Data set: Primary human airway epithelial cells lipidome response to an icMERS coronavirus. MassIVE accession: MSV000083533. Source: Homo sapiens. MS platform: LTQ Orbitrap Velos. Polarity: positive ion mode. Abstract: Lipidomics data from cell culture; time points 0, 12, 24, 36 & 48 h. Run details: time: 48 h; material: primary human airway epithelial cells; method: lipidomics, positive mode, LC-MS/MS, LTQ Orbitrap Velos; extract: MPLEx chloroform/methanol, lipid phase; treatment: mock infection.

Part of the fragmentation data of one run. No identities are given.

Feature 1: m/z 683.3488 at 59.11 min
291.273:0.140
309.328:1.000
340.053:0.244
441.431:0.027
442.291:0.027
552.714:0.077
562.676:0.073
563.688:0.056
584.612:0.069
585.755:0.022
622.902:0.023
625.698:0.020
627.528:0.023
646.837:0.034
647.790:0.028
664.769:0.323
666.215:0.953

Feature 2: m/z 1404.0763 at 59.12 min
313.330:0.023
339.297:0.127
364.279:0.292
390.303:0.087
462.359:0.020
561.524:0.113
684.666:0.029
701.860:0.064
702.621:1.000
703.771:0.027
924.901:0.222
950.898:0.050
1404.060:0.117

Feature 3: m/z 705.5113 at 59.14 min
184.032:0.833
185.174:0.029
314.290:0.038
315.329:0.043
339.298:0.083
340.301:0.223
341.302:0.327
342.326:0.225
343.303:0.046
364.245:0.303
365.267:0.817
366.280:1.000
367.274:0.642
368.398:0.160
390.327:0.045
391.306:0.158
392.292:0.237
393.303:0.153
394.266:0.033
465.375:0.061
563.707:0.026
564.600:0.182
565.600:0.405
607.574:0.100
608.594:0.076
645.905:0.031
646.575:0.043
647.638:0.273
648.589:0.079
649.512:0.068
650.626:0.028
661.527:0.144
687.587:0.493
688.637:0.518
689.651:0.110

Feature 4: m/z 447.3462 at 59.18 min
99.087:0.169
141.112:0.697
149.025:0.074
289.121:1.000
307.222:0.343
429.518:0.057
431.142:0.081

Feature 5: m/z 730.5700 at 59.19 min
339.341:0.166
340.360:0.205
341.365:0.115
390.369:0.699
391.346:1.000
392.327:0.519
589.699:0.023
711.689:0.109
712.679:0.229

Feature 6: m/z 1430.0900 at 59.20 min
313.358:0.024
339.362:0.160
364.240:0.182
390.270:0.362
462.441:0.036
561.612:0.104
587.573:0.136
684.627:0.036
702.586:0.587
704.608:0.022
710.636:0.051
726.817:0.053
727.639:0.089
728.599:1.000
729.755:0.032
950.708:0.294
951.392:0.026
976.903:0.051
1412.319:0.034

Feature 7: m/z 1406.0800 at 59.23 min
313.364:0.027
314.805:0.023
339.317:0.183
340.317:0.027
341.255:0.031
364.309:0.416
365.275:0.203
366.307:0.071
390.362:0.099
391.389:0.048
462.399:0.039
463.409:0.040
561.677:0.074
562.576:0.163
563.634:0.213
684.614:0.047
685.704:0.045
686.696:0.056
702.599:0.558
703.586:1.000
704.627:0.751
922.584:0.028
924.898:0.060
925.882:0.144
927.009:0.259
952.887:0.069
1174.122:0.032
1256.488:0.023
1265.011:0.050
1388.179:0.100

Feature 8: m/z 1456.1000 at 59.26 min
339.242:0.090
340.258:0.037
363.300:0.049
364.287:0.084
390.303:0.478
391.241:0.070
392.328:0.039
487.510:0.055
562.735:0.024
587.664:0.089
611.651:0.064
612.722:0.067
613.570:0.031
702.698:0.090
703.778:0.149
704.648:0.084
710.740:0.054
727.313:0.046
728.641:1.000
729.650:0.051
736.276:0.025
752.740:0.189
753.709:0.306
754.725:0.239
951.032:0.039
952.030:0.041
953.005:0.048
975.011:0.025
976.031:0.123
976.990:0.223
1315.328:0.022

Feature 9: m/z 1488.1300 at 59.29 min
463.300:0.121
500.203:0.095
603.645:1.000
617.899:0.304
618.695:0.463
619.724:0.487
620.674:0.236
718.727:0.146
725.067:0.111
728.605:0.102
729.967:0.090
743.582:0.297
744.736:0.914
758.750:0.149
759.617:0.625
760.611:0.455
770.520:0.214
784.560:0.259
785.704:0.223
786.711:0.950
787.518:0.144
810.878:0.078
883.512:0.081
907.721:0.081
909.607:0.116
927.788:0.140
932.854:0.081
1116.952:0.080
1232.046:0.077
1249.922:0.113
1313.381:0.179
1418.189:0.104
1441.226:0.105
1450.390:0.118
1470.607:0.136
1478.536:0.105

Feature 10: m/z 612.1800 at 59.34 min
149.045:0.162
151.041:0.034
167.055:0.049
221.084:0.239
222.085:0.060
223.080:0.083
225.043:0.022
239.095:0.159
240.095:0.051
241.091:0.061
281.051:0.085
282.051:0.030
283.048:0.073
285.009:0.132
286.009:0.065
287.006:0.096
299.061:0.155
300.062:0.061
301.058:0.114
346.975:0.027
355.070:0.610
356.070:0.384
357.067:1.000
375.078:0.020
400.984:0.025
401.984:0.031
402.982:0.097
415.036:0.043
416.037:0.033
417.034:0.139
419.992:0.021
420.993:0.064
491.053:0.063

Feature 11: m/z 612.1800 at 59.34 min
221.161:0.039
223.106:0.027
281.020:0.048
282.030:0.023
283.071:0.044
355.089:0.561
356.111:0.378
357.106:1.000
371.125:0.035
372.098:0.024
373.091:0.065
579.094:0.084
595.058:0.071

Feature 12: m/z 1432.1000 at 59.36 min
339.318:0.204
340.396:0.164
364.329:0.184
365.359:0.097
366.271:0.039
390.276:0.505
391.430:0.329
392.433:0.050
462.356:0.093
561.936:0.058
562.648:0.055
563.672:0.077
587.781:0.106
588.647:0.257
589.805:0.042
684.978:0.032
685.701:0.037
702.614:0.342
703.618:0.562
704.660:0.256
710.671:0.024
711.572:0.055
728.684:0.577
729.621:1.000
730.708:0.381
950.938:0.127
951.986:0.324
952.936:0.338
953.798:0.025
977.187:0.039
979.070:0.037
1291.285:0.034
1414.110:0.061

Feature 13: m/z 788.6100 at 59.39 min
184.037:1.000
184.990:0.215
186.022:0.059
603.691:0.101

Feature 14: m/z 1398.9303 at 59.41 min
675.471:0.023
731.624:0.032
732.540:0.021
823.619:0.021
824.598:0.050
879.611:0.071
880.651:0.152
933.632:0.040
934.626:0.026
935.660:0.170
936.666:0.335
989.413:0.154
990.537:0.227
991.738:0.123
992.752:0.304
1045.585:0.342
1046.629:0.534
1047.773:0.130
1048.785:0.319
1101.677:0.465
1102.678:1.000
1103.854:0.132
1104.889:0.329
1157.181:0.050
1157.953:0.340
1158.789:0.813
1196.781:0.022
1214.037:0.144
1214.847:0.283
1270.355:0.042
1271.009:0.034
1326.763:0.067

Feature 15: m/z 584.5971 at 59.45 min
242.214:0.024
256.225:0.029
270.286:0.044
284.290:0.082
296.339:0.363
298.321:0.027
299.315:0.099
310.335:0.027
312.335:0.044
328.347:0.031
380.450:0.096
408.478:0.093
410.470:0.022
412.463:0.113
422.506:0.040
424.499:0.021
426.487:0.232
436.528:0.040
440.508:0.175
454.504:0.136
482.545:0.117
492.573:0.027
494.604:0.029
496.568:0.099
506.686:0.033
508.585:0.026
510.588:0.110
522.630:0.043
524.599:0.151
538.621:0.151
548.705:0.039
550.665:0.042
565.690:0.042
566.655:1.000
567.509:0.117

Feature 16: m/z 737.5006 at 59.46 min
116.107:0.030
123.116:0.157
184.073:0.265
185.077:0.079
186.077:0.054
292.301:0.020
293.299:0.020
311.294:0.068
328.319:0.027
368.352:1.000
394.368:0.044
440.475:0.020

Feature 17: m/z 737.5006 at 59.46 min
184.008:0.064
185.113:0.022
186.059:0.022
311.254:0.047
368.360:1.000
369.263:0.036
450.403:0.029
568.536:0.023
613.612:0.067
639.645:0.051
677.727:0.021
690.727:0.105
693.644:0.022
718.807:0.022
719.724:0.049
720.629:0.031

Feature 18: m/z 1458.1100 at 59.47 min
339.243:0.148
340.326:0.113
390.360:0.431
391.249:0.343
392.311:0.088
463.435:0.049
464.383:0.035
571.700:0.026
587.613:0.073
588.656:0.201
589.740:0.062
708.687:0.020
710.774:0.024
711.812:0.042
728.588:0.664
729.645:1.000
730.636:0.607
731.561:0.044
977.044:0.098
977.959:0.264
978.893:0.328
979.598:0.024
1317.334:0.031

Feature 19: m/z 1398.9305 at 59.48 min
675.512:0.038
731.573:0.027
823.672:0.046
879.620:0.171
933.646:0.048
935.657:0.359
989.466:0.239
991.724:0.396
1044.426:0.028
1045.586:0.697
1047.750:0.282
1101.630:1.000
1103.869:0.251
1157.702:0.819
1158.769:0.023
1213.757:0.312
1269.832:0.055
1325.867:0.045

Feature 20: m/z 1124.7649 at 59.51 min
282.347:0.377
356.419:0.187
421.329:0.133
522.296:1.000
537.415:0.271
620.435:0.064
638.743:0.720
701.754:0.069
785.987:0.202
796.710:0.293
808.696:0.232
812.587:0.150
836.756:0.136
858.496:0.185
967.137:0.463
992.899:0.346
994.903:0.311
1020.582:0.036
1024.856:0.230
1049.123:0.086
1051.152:0.128
1065.089:0.443
1066.858:0.385
1081.315:0.213
1107.068:0.935

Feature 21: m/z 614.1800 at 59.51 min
149.045:0.245
150.043:0.068
151.041:0.126
167.055:0.061
169.052:0.053
221.084:0.194
222.084:0.119
223.080:0.241
239.095:0.129
240.095:0.087
241.091:0.157
242.091:0.054
282.051:0.056
283.048:0.104
285.009:0.202
286.009:0.122
287.006:0.353
288.006:0.091
289.003:0.109
299.061:0.091
300.060:0.076
301.058:0.292
302.060:0.078
303.056:0.063
355.069:0.200
356.069:0.235
357.067:1.000
358.067:0.407
359.064:0.579
402.981:0.086
403.981:0.084
404.980:0.126
417.035:0.059
419.031:0.079
420.992:0.065
422.991:0.094

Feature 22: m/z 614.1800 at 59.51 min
222.014:0.022
223.111:0.037
282.123:0.022
283.108:0.061
355.094:0.157
356.103:0.299
357.089:1.000
358.065:0.532
359.103:0.729
372.194:0.031
373.147:0.042
375.131:0.055
581.159:0.130
595.648:0.037
597.213:0.119

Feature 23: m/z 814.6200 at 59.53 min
184.090:1.000
185.102:0.241
186.073:0.075
629.657:0.293
716.686:0.020
755.710:0.030
796.792:0.044

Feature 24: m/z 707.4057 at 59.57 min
184.060:0.057
305.281:0.037
322.071:0.413
323.018:0.091
333.317:0.140
334.336:0.219
351.364:0.566
352.365:1.000
371.158:0.049
441.349:0.187
442.305:0.053
583.637:0.036
587.668:0.228
588.677:0.128
609.574:0.338
610.566:0.187
663.607:0.024
665.691:0.022
667.365:0.189
688.880:0.041
689.854:0.093
690.694:0.401
691.421:0.639

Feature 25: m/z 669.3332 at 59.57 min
277.317:0.095
295.207:0.694
311.227:0.024
340.027:0.210
538.670:0.049
539.650:0.025
552.734:0.032
557.549:0.077
613.468:0.693
614.307:0.028
650.684:0.364
652.156:1.000

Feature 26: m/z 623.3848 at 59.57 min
399.135:0.027
455.197:0.237
511.260:1.000
567.322:0.284
623.385:0.025

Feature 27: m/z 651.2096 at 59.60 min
265.229:0.040
277.209:0.041
282.213:0.045
283.288:0.058
295.231:0.074
296.299:0.065
325.303:0.078
339.296:0.091
351.361:0.105
352.317:0.058
365.298:0.050
398.394:0.051
423.485:0.058
429.276:0.082
443.290:0.104
479.757:0.059
511.481:0.040
519.482:0.042
521.702:0.049
546.520:0.040
573.572:0.091
590.627:0.092
591.639:0.128
592.701:0.085
593.625:0.113
594.555:0.095
595.518:0.260
604.765:0.052
605.759:0.047
608.978:0.061
614.628:0.046
615.758:0.041
618.825:0.045
632.686:1.000
633.658:0.762
634.731:0.192

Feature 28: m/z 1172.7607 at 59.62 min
1010.866:1.000
1011.806:0.219

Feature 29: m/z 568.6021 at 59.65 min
296.335:0.118
312.344:0.135
512.359:0.113
532.666:0.104
533.733:0.044
549.752:0.078
550.688:1.000
551.677:0.494

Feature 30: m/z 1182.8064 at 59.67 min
264.268:0.055
475.283:0.079
536.270:0.050
572.500:0.041
577.441:0.102
596.424:0.065
597.463:0.103
620.790:0.169
622.796:0.094
660.765:0.065
678.931:0.151
696.760:0.169
697.689:0.119
716.883:0.086
772.712:0.039
816.566:0.040
822.841:0.105
835.100:0.051
844.687:0.043
894.689:0.033
926.911:0.087
943.015:0.092
992.958:0.112
1003.018:0.059
1008.961:0.062
1021.083:0.304
1052.874:0.049
1062.798:0.044
1095.819:0.048
1106.880:0.102
1121.236:0.069
1124.313:0.045
1137.064:0.088
1148.727:0.125
1151.140:0.105
1164.981:1.000
